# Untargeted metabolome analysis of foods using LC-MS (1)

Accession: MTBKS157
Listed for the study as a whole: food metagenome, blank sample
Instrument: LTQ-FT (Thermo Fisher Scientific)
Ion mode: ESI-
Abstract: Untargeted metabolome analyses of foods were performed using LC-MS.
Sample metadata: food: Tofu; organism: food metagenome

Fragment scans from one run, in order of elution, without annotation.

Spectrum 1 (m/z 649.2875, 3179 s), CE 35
374.2826: 3
416.2708: 3
460.2352: 14
492.3399: 98
555.2250: 3
557.2455: 7
572.3621: 4
573.3493: 4
589.3207: 34
599.3017: 27
617.3143: 100
631.2308: 59

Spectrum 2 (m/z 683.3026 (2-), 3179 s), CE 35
343.1435: 3
630.3457: 4
632.3607: 4
639.3283: 9
647.2273: 3
653.3119: 4
660.2115: 100
662.2877: 21
662.9684: 6
1261.5051: 4

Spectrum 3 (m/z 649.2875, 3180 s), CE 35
374.2473: 3
416.2563: 2
460.3023: 11
461.2828: 7
492.2894: 100
493.2844: 54
556.4791: 2
557.3681: 4
558.2893: 4
573.3026: 4
574.3979: 3
589.3081: 37
590.3768: 20
599.3887: 21
600.3121: 17
617.3255: 92
618.4400: 65
631.3215: 63
632.2654: 37

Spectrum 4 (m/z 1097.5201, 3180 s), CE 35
451.2806: 4
471.4426: 5
747.5809: 5
755.4790: 4
765.7500: 3
791.6804: 3
809.4648: 43
835.5015: 83
917.5249: 47
935.5778: 100
1060.5177: 9
1064.0142: 2
1079.3868: 3

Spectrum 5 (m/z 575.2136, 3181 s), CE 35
167.0127: 40
201.1818: 12
203.1753: 3
204.2617: 9
219.0853: 59
245.1673: 20
263.1732: 100
287.1992: 5
305.1910: 3
359.2560: 4
389.1839: 3
407.2331: 37
530.8959: 4
531.5028: 10
544.3391: 3
557.2579: 3

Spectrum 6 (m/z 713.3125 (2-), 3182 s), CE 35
372.2343: 22
433.1963: 19
459.6490: 16
509.8148: 15
532.1044: 17
563.2468: 24
569.4632: 16
639.4543: 18
643.9351: 26
645.2591: 19
650.3247: 51
652.5215: 52
653.2751: 25
669.4859: 23
681.1501: 22
689.6665: 34
691.3554: 100
693.4485: 52
694.6953: 50
695.4037: 55
703.6185: 19
1335.7803: 36

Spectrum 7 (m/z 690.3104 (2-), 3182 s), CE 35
453.3359: 4
482.1438: 3
517.4568: 3
522.4026: 3
545.2089: 3
574.0095: 3
598.3500: 3
613.1161: 3
627.3566: 3
629.5667: 3
637.3333: 3
645.4756: 9
646.4623: 27
657.3355: 3
658.2897: 4
666.3167: 14
667.2585: 100
671.7867: 11
1274.6926: 4
1275.5404: 8
1334.7133: 4
1335.4332: 13

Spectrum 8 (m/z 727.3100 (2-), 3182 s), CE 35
223.1963: 20
343.5459: 32
369.4127: 16
383.1118: 70
495.4541: 47
589.4359: 14
604.4891: 42
618.2444: 85
631.1401: 13
645.3467: 15
666.5009: 15
668.3956: 13
691.2026: 53
694.0268: 15
703.1820: 67
704.1158: 100
709.6060: 34
1156.9684: 27
1307.7112: 19
1408.9523: 46
1409.6858: 18
1412.7166: 47

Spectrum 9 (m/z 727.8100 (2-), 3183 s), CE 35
241.2130: 3
253.3716: 3
339.3266: 3
387.0516: 2
533.1484: 3
645.2299: 2
667.9589: 3
682.5486: 5
683.2325: 7
691.2272: 3
704.2853: 100
705.7153: 3
710.2250: 2
1408.4603: 3
1409.5190: 3

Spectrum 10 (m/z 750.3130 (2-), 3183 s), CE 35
360.5308: 62
473.9896: 21
524.4824: 45
528.4285: 96
544.3412: 58
702.4716: 30
720.4180: 47
732.1829: 60
732.8064: 89
861.5715: 86
1145.3508: 100

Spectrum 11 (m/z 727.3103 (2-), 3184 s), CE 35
447.3055: 11
466.4153: 25
483.1241: 9
581.9461: 15
599.4694: 18
611.4214: 9
615.4641: 25
631.3089: 11
654.9773: 10
666.4183: 36
667.4807: 30
671.1433: 9
681.0525: 20
682.3228: 91
683.3370: 35
703.5141: 100
704.5339: 49
705.3320: 22
708.3124: 11
1072.6423: 12
1335.8074: 11
1408.9849: 18

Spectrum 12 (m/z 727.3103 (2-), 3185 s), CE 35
683.3771: 11
704.2394: 100
705.9218: 3

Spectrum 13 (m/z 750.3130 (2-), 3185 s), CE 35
320.3829: 43
351.1428: 32
388.2182: 69
500.6452: 22
525.1882: 22
535.3490: 22
541.3075: 19
543.3660: 42
588.8116: 21
649.1000: 30
686.4937: 40
693.6216: 59
711.2089: 40
732.3361: 52
732.9825: 100
1105.4393: 98
1454.8534: 50

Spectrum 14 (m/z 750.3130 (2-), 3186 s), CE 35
268.9937: 11
321.1435: 38
359.0370: 15
360.4177: 9
365.4180: 10
394.7986: 11
504.3779: 23
527.3442: 100
555.1970: 9
607.5230: 19
608.2270: 13
658.4547: 7
687.9074: 15
689.2407: 13
690.2549: 20
714.4387: 18
717.9725: 13
721.2145: 6
727.6408: 45
733.3279: 13
1175.4675: 28

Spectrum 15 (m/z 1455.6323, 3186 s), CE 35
442.2785: 47
596.0793: 29
694.7415: 13
875.4561: 30
951.7532: 41
1035.0861: 21
1112.6578: 47
1188.4943: 17
1191.8741: 33
1248.7811: 13
1293.1738: 92
1307.7909: 28
1313.1809: 40
1335.2654: 18
1351.5991: 25
1394.0554: 25
1411.4771: 9
1413.4451: 27
1419.3085: 100
1435.4656: 31

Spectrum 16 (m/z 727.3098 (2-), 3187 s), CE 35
352.8320: 17
407.6221: 13
469.2379: 12
516.3318: 17
603.4087: 12
604.3825: 20
618.3599: 15
621.4111: 15
659.0232: 21
675.2330: 12
681.2964: 27
682.7026: 69
691.1279: 26
703.6506: 67
704.3877: 100
705.3488: 13
708.8196: 15
709.4954: 22
1043.8939: 12
1407.8657: 14
1409.6320: 40
1417.4113: 12

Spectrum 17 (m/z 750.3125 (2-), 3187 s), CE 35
487.4338: 15
576.4593: 100
615.5754: 8
620.4799: 7
621.9567: 27
681.8155: 56
690.3766: 10
702.0398: 12
728.5681: 17
933.7994: 14

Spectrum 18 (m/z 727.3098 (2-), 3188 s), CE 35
682.4946: 2
683.4356: 9
704.2283: 100

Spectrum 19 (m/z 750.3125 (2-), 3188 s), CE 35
464.6517: 10
524.2914: 41
556.0097: 36
582.3610: 53
588.4489: 62
600.3641: 48
602.6597: 10
622.2187: 16
662.2795: 19
666.0128: 9
676.0792: 27
688.5101: 42
690.5864: 19
707.7595: 100
733.0543: 17
733.7169: 13
735.4711: 14
955.3577: 60
963.7202: 29

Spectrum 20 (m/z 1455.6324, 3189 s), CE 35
552.3733: 13
1055.8152: 33
1087.7288: 44
1104.5803: 21
1111.9182: 35
1188.6362: 10
1240.3527: 22
1248.3757: 28
1267.6400: 12
1291.3638: 27
1293.7224: 10
1394.5015: 12
1404.1401: 28
1411.3762: 12
1412.5134: 31
1413.8112: 9
1430.6317: 21
1434.8839: 54
1435.9620: 100
1436.6305: 56
1437.9113: 19

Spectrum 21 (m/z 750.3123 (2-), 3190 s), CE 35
303.1998: 42
311.1536: 43
361.2232: 77
363.8758: 40
391.0088: 25
391.9640: 58
509.2050: 49
558.9750: 26
595.3411: 26
621.9185: 77
656.0081: 50
661.2373: 94
662.3903: 32
664.0567: 65
665.5394: 29
706.1053: 100
707.1673: 38
727.3358: 87
730.3152: 43
955.5787: 25
1214.2294: 32
1375.7731: 90

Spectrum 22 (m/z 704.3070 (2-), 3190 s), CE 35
614.4402: 2
623.4125: 2
632.4600: 3
644.4984: 3
653.3271: 20
662.3539: 21
674.2711: 11
683.3082: 100
1289.5472: 3

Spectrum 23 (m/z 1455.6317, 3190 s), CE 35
489.2463: 33
895.7306: 29
1043.8717: 22
1086.6143: 27
1104.3922: 19
1187.3142: 36
1188.2977: 36
1205.2183: 42
1222.5356: 24
1266.7064: 50
1267.5574: 26
1306.2373: 39
1309.5673: 100
1338.5643: 39
1351.5123: 28
1392.6639: 25
1410.8292: 64
1412.7738: 75
1419.6232: 24
1434.4237: 44
1435.4746: 20
1438.3307: 24

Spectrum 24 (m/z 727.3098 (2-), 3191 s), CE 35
372.3693: 5
387.3740: 11
407.1853: 7
549.3381: 7
647.4200: 6
652.1417: 5
667.5168: 8
668.7305: 12
680.4883: 10
683.0103: 7
684.0036: 14
689.5645: 9
691.9112: 15
695.1511: 12
697.0309: 10
704.6245: 100
705.7401: 13
709.2726: 7
710.1171: 6
718.5098: 10
1097.7135: 6
1410.6443: 5

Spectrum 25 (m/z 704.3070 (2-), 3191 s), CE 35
614.4627: 2
623.3984: 3
632.4318: 3
653.4426: 17
662.5617: 19
674.4145: 9
683.3770: 100
1289.5144: 2
1349.5359: 2

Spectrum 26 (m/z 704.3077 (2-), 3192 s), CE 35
623.4727: 2
632.3956: 3
653.4341: 16
662.3391: 20
674.3114: 10
683.2626: 100
1289.4200: 3
1349.5178: 3

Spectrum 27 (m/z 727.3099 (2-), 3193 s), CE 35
243.3112: 11
254.1055: 6
299.3952: 6
359.9370: 5
417.0877: 5
519.5333: 17
536.4337: 6
548.1879: 14
569.9188: 18
581.9647: 5
623.5251: 6
627.4113: 5
633.9805: 6
671.2496: 8
681.6852: 7
683.4932: 30
684.6080: 17
691.9631: 19
704.5765: 100
705.3618: 8
709.4009: 8
1025.3943: 6

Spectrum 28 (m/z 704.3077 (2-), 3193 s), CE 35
614.4432: 2
623.4186: 3
632.3627: 4
644.4315: 2
653.4719: 17
662.3629: 16
663.0380: 2
674.4322: 10
683.3884: 100
1289.4712: 2
1349.5629: 3

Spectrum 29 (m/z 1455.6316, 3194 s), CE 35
894.3999: 9
937.5029: 14
939.2311: 9
967.0140: 10
1023.6968: 18
1029.7479: 18
1064.6582: 11
1087.6169: 5
1224.5734: 27
1247.5270: 12
1290.5760: 9
1305.8027: 7
1307.7573: 22
1332.8684: 8
1354.3563: 7
1393.6890: 20
1395.1482: 14
1397.0162: 6
1411.6565: 20
1429.9884: 100
1437.6086: 14
1438.3867: 37

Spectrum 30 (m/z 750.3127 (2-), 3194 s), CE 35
385.3460: 25
387.1669: 21
409.1752: 29
473.3369: 18
516.3898: 18
589.7242: 27
605.5003: 49
607.9399: 42
625.5617: 51
665.5698: 25
685.3580: 25
689.1736: 39
696.8378: 40
699.0175: 100
700.2298: 24
704.8725: 52
707.7603: 81
713.4356: 22
733.4639: 34
752.4565: 25
995.2734: 23
1467.4053: 36
